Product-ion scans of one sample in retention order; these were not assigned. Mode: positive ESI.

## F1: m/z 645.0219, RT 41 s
645.0125 1.00
626.9024 0.23
621.7863 0.15
608.8325 0.25
552.9039 0.19
547.3221 0.24
520.7720 0.22
510.9343 0.17
441.1614 0.27
388.0027 0.16
365.1075 0.25
274.8217 0.25

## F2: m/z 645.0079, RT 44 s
645.0088 1.00
643.1572 0.46
629.1465 0.36
610.0689 0.30
595.2332 0.45
565.9258 0.46
547.8405 0.29
454.4812 0.39
408.9226 0.33
402.2784 0.36
396.8739 0.30
353.0016 0.43
83.0233 0.68
82.9428 0.33

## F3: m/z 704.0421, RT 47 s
674.0884 0.09
662.0359 0.09
660.5996 0.10
654.5326 0.10
650.7971 0.09
648.3477 0.09
645.0266 0.11
644.0129 1.00
643.8846 0.11
584.8779 0.11
555.4189 0.12
484.8270 0.09
370.8802 0.10
80.9443 0.09

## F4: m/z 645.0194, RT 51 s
645.0161 1.00
642.7610 0.26
642.0256 0.26
615.3559 0.35
542.8528 0.40
493.7982 0.21
492.2690 0.27
482.7621 0.21
478.2999 0.24
469.7743 0.21
464.8019 0.19
439.1421 0.21
296.9033 0.28
99.0381 0.22

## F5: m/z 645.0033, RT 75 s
645.0017 0.93
601.3482 0.53
564.1391 0.47
559.9758 0.42
557.0567 0.38
546.0733 0.69
525.8188 1.00
478.8475 0.36
432.8242 0.56

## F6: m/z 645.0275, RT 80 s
578.8498 1.00
577.8590 0.53
565.0496 0.59
556.7548 0.71
555.8671 0.56
551.0858 0.82
544.0522 0.74
540.3565 0.65
510.7630 0.59
504.8872 0.68
460.5586 0.62
422.7817 0.56
371.9633 0.82

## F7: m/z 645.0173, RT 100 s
645.0158 0.55
643.4255 0.48
631.4145 0.67
602.0197 1.00
568.5773 0.55
535.8900 0.40
516.7420 0.71
434.1348 0.38
422.9203 0.45
412.9234 0.71
357.8197 0.48
337.2130 0.74
285.8881 0.62
80.9464 0.57

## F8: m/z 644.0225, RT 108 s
622.0143 0.91
616.4998 0.50
600.9450 0.69
587.8217 0.72
583.1230 0.84
463.1907 0.91
461.8136 0.78
430.8339 0.97
346.8958 0.66
339.0587 0.62
292.8556 0.56
287.0667 1.00
127.1098 0.91

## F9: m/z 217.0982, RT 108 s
207.0543 0.63
192.9563 0.95
183.0176 0.71
176.9313 1.00
174.0289 0.55
158.0879 0.42
113.9867 0.55
88.9521 0.42
84.9607 0.74

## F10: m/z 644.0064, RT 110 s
644.0142 1.00
622.9982 0.06
599.6838 0.11
596.0896 0.12
580.9340 0.06
577.7379 0.08
564.4792 0.10
522.8400 0.07
491.1001 0.07
470.8510 0.10
394.9710 0.08
387.8305 0.09
173.0403 0.08
140.0651 0.08

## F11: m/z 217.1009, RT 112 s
211.0122 1.00
195.0205 0.57
194.9460 0.36
193.0082 0.77
184.1027 0.46
183.0198 0.39
174.9917 0.32
153.9384 0.54
151.9375 0.36
134.8901 0.54

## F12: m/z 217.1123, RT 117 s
212.9929 0.79
200.9480 0.89
195.0045 0.74
194.9425 0.87
188.9712 0.71
187.9660 0.55
176.9531 0.53
174.9528 1.00
107.0727 0.76
86.9649 0.63
84.9587 0.68

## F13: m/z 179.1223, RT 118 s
179.1211 0.88
170.9579 0.37
155.9685 0.21
119.0495 1.00

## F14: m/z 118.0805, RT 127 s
118.0852 1.00
117.9327 0.10
117.0690 0.04

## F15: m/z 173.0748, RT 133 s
173.0760 1.00
168.0397 0.10
167.9554 0.10
165.0479 0.13
154.9600 0.08
154.8926 0.08
151.0598 0.10
150.0126 0.59
132.9554 0.10
132.0018 0.10
102.9722 0.07
84.9593 0.19

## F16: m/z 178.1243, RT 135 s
178.1217 1.00
155.0886 0.11
150.0159 0.09
149.9739 0.09
130.9654 0.08
119.0498 0.22

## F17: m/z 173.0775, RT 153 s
173.0780 1.00
155.9728 0.06
155.1092 0.09
154.9610 0.08
150.0123 0.34
146.0606 0.04
132.0053 0.16
122.0192 0.07
95.0449 0.06
88.0160 0.05

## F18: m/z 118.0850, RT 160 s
118.0861 1.00
117.9814 0.03
117.9582 0.02
117.0685 0.15

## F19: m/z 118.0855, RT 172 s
118.0844 1.00
115.0505 0.07
95.0087 0.07
94.9418 0.05
91.0521 0.05
77.0408 0.09

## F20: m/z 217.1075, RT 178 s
213.0103 0.72
198.0608 0.44
192.8825 0.75
155.0498 1.00
142.0143 0.61
141.0649 0.53
127.0714 0.72
98.1045 0.81
87.0404 0.97

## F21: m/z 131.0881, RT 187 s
131.0860 1.00
115.0515 0.09
113.9635 0.09
108.9796 0.09
91.0508 0.07

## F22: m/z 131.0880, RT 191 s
129.0729 0.42
124.9996 0.39
122.0211 0.40
104.0116 0.70
97.0058 0.35
88.9561 0.30
86.0942 1.00

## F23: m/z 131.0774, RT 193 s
116.0595 0.34
115.0513 1.00
113.9626 0.52
110.0084 0.66
91.0518 0.48

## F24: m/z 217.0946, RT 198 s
172.9593 1.00
119.0796 0.65
88.0709 0.60

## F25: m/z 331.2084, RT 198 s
331.2087 1.00
329.1917 0.13
329.0817 0.03
319.1941 0.03
313.1220 0.03
312.2297 0.02
310.9202 0.03
295.1544 0.02
288.9693 0.02
287.9494 0.03
263.0675 0.02
258.9326 0.02
241.0265 0.03
227.2077 0.03

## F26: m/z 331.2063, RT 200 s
331.2084 1.00
329.1912 0.20
328.6800 0.06
300.9316 0.03
297.1786 0.04
286.9303 0.05
273.0980 0.04
228.2020 0.04
181.0950 0.03
151.1532 0.04
140.0677 0.04
139.1119 0.03
133.9753 0.05
124.9516 0.06

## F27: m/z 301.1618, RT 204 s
301.1602 1.00
299.0336 0.07
283.1892 0.11
280.0504 0.07
272.9258 0.08
268.9879 0.10
266.0902 0.06
264.1486 0.08
241.1591 0.10
235.0930 0.10
218.9445 0.07
218.0267 0.10
194.8604 0.08
138.0913 0.08

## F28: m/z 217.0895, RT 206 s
212.9566 0.91
200.1089 0.79
193.0110 0.95
151.9457 1.00
128.9869 0.68

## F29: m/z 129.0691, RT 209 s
129.0685 1.00
120.0254 0.12
117.0052 0.06
113.0600 0.06
88.9534 0.05

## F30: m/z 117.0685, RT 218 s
117.0706 1.00
115.0531 0.14
91.0415 0.10
74.9380 0.04

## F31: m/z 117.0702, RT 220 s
117.0696 1.00
115.0516 0.07

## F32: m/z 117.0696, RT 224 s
117.0702 1.00
115.0533 0.16

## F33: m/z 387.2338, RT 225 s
387.2322 1.00
368.2818 0.14
355.3802 0.13
339.0888 0.11
324.8107 0.12
309.2359 0.17
295.0837 0.11
251.1233 0.11
217.0030 0.12
177.1158 0.14
175.1363 0.13
145.0788 0.13
121.1018 0.14
117.9988 0.11

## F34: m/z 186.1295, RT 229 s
186.1287 0.31
181.1273 0.24
163.9387 0.15
163.1131 1.00
163.0009 0.10
145.1044 0.14
144.0001 0.10
135.0812 0.10
127.0745 0.08
125.9872 0.08
119.0615 0.09
100.9852 0.08
99.0615 0.12
85.0996 0.10

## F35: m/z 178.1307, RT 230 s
159.0095 0.63
155.9736 0.85
137.0531 0.63
128.9508 0.43
119.0825 0.48
119.0444 1.00
98.9842 0.48
79.0506 0.50

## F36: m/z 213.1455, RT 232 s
213.1462 1.00
206.9315 0.08
195.1205 0.10
195.0496 0.05
193.9228 0.05
192.9622 0.07
187.0565 0.05
177.1274 0.05
156.8949 0.07
147.9411 0.05
133.0824 0.05
125.9857 0.12
125.0248 0.07
83.0209 0.07

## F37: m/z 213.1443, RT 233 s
213.1467 1.00
199.0435 0.06
195.1205 0.37
181.0736 0.08
171.0985 0.10
170.9584 0.08
167.9539 0.06
150.9424 0.05
143.9943 0.06
134.0831 0.08
133.0881 0.09
131.9766 0.05
113.9672 0.08
84.9568 0.05

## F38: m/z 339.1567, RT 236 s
339.1551 1.00
337.2019 0.07
335.9117 0.06
330.0409 0.11
305.0690 0.07
277.8518 0.06
268.9897 0.06
267.0130 0.05
255.0864 0.07
179.0756 0.09
148.8967 0.08
119.0827 0.05
99.0742 0.07
90.9927 0.08

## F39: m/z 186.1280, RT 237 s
186.1296 0.34
182.1189 0.10
181.1228 0.38
164.1193 0.18
163.1137 1.00
145.1049 0.67
143.0800 0.10
127.0951 0.22
117.0685 0.09
109.0997 0.09
103.0556 0.08
101.9486 0.08
99.0602 0.08
77.0028 0.10

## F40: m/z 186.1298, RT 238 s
186.1307 0.36
182.1360 0.15
181.1273 0.28
181.0111 0.09
172.0164 0.14
164.1142 0.10
163.9366 0.09
163.1135 1.00
153.1299 0.10
145.0989 0.23
128.9466 0.16
127.0916 0.24
127.0715 0.13
79.0221 0.11

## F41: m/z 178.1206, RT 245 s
178.1210 1.00
135.9250 0.08
119.0540 0.15
91.0549 0.09

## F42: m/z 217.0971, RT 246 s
181.0369 0.46
151.9397 0.88
129.0570 1.00
123.0791 0.44

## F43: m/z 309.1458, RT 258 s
309.1487 1.00
307.1786 0.11
291.1716 0.09
286.3129 0.13
252.0786 0.07
242.9412 0.09
233.1060 0.17
210.1443 0.10
182.1544 0.15
181.0192 0.08
175.0018 0.09
169.1012 0.07
137.0276 0.11
88.9169 0.12

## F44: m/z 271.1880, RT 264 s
271.1884 1.00
268.1151 0.13
264.9456 0.07
261.8873 0.07
249.8973 0.05
247.0680 0.19
231.9597 0.12
225.1878 0.11
199.1370 0.07
194.8651 0.14
139.1118 0.09
120.0870 0.10
114.9843 0.07
113.9327 0.09

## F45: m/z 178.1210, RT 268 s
178.1223 1.00
167.9882 0.13
163.9969 0.09
158.0673 0.18
138.0118 0.06
119.0880 0.08
119.0513 0.19
76.9265 0.06

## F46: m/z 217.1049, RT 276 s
217.1057 1.00
203.0852 0.06
191.0804 0.05
183.1123 0.13
176.9114 0.07
134.8874 0.07
131.9686 0.07
125.9649 0.06
98.0231 0.10

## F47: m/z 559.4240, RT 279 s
559.4240 0.49
541.3987 1.00
526.0209 0.14
514.0086 0.13
502.0244 0.17
378.0294 0.17
291.2143 0.28
288.1443 0.13
276.9612 0.13
221.1395 0.13
206.0222 0.14
175.1336 0.61
118.0994 0.16
117.0820 0.15

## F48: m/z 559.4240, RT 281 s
559.4237 0.80
542.3979 0.31
541.3955 0.73
524.2482 0.13
513.7623 0.13
460.9869 0.13
291.2196 0.29
258.9269 0.13
233.1710 0.61
231.1522 0.15
213.0415 0.13
175.1377 0.42
140.9649 0.13
117.0901 1.00

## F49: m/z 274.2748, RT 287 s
274.2761 1.00
265.0748 0.09
256.2657 0.18
235.1324 0.06
177.0932 0.10
135.0396 0.08
100.9970 0.11
88.0723 0.09
85.0989 0.05

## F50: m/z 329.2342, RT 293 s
327.2279 0.23
323.9008 0.26
323.0562 0.31
318.0443 0.30
306.9167 0.31
269.2704 0.31
263.8114 0.22
246.0870 0.21
244.8744 0.34
240.9752 0.32
174.9879 0.24
165.0175 0.27
128.0647 0.22
98.9830 1.00

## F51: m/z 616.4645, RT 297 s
616.4562 1.00
599.4429 0.80
413.9926 0.30
393.9689 0.51
351.0118 0.26
285.9467 0.30
269.9355 0.28
254.9292 0.26
245.9331 0.39
243.9394 0.26
233.1776 0.27
228.9093 0.28
175.1332 0.54
117.0934 0.64

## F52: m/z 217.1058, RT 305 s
217.1026 1.00
202.0240 0.06
198.9619 0.09
190.0767 0.09
133.0643 0.11
131.0083 0.07

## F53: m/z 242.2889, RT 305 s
225.0882 0.50
211.0198 0.62
201.0867 0.71
201.0517 0.94
187.1546 0.62
183.0488 0.62
178.8650 0.65
171.1180 0.71
118.0733 0.59
115.0573 0.94
115.0131 1.00
85.0633 0.74

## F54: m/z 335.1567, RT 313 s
333.3348 0.62
333.1535 1.00
319.2984 0.68
300.2016 0.91
291.0739 0.62
281.1142 0.72
250.9357 0.49
241.0382 0.68
239.9370 0.55
235.1316 0.49
228.2023 0.57
227.1862 0.57
213.0081 0.81
149.0140 0.60

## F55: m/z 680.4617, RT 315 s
680.4612 1.00
677.8986 0.14
653.9146 0.16
616.0109 0.16
599.0145 0.17
580.9698 0.12
493.2557 0.12
430.1364 0.13
396.3145 0.15
312.1118 0.13
272.8816 0.14
255.1631 0.19
199.9830 0.18
152.9495 0.13

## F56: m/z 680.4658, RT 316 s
680.4631 1.00
677.3745 0.09
672.5197 0.09
648.0009 0.10
614.7290 0.12
570.0742 0.10
512.1741 0.11
506.9136 0.10
360.8463 0.10
354.0715 0.11
331.0681 0.12
288.9398 0.10
86.0947 0.13
80.9441 0.13

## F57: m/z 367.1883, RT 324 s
367.1878 1.00
365.2453 0.06
365.1354 0.05
345.2026 0.11
342.8965 0.05
342.4224 0.04
339.0487 0.06
307.2151 0.05
268.9289 0.07
268.2591 0.07
257.2239 0.05
247.1193 0.06
128.0771 0.05
80.9447 0.06

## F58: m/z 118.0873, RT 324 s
118.0846 1.00
93.9038 0.12

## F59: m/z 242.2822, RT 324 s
242.2849 1.00
228.0927 0.04
221.0455 0.04
195.9216 0.03
147.1134 0.04
111.1153 0.05
84.0769 0.03

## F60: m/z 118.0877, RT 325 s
118.0857 1.00
95.9431 0.04
94.9388 0.04

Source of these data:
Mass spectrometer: maXis
Study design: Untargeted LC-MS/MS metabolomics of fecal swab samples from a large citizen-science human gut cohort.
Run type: blank
Project: AmericanGut3K dataset
Accession: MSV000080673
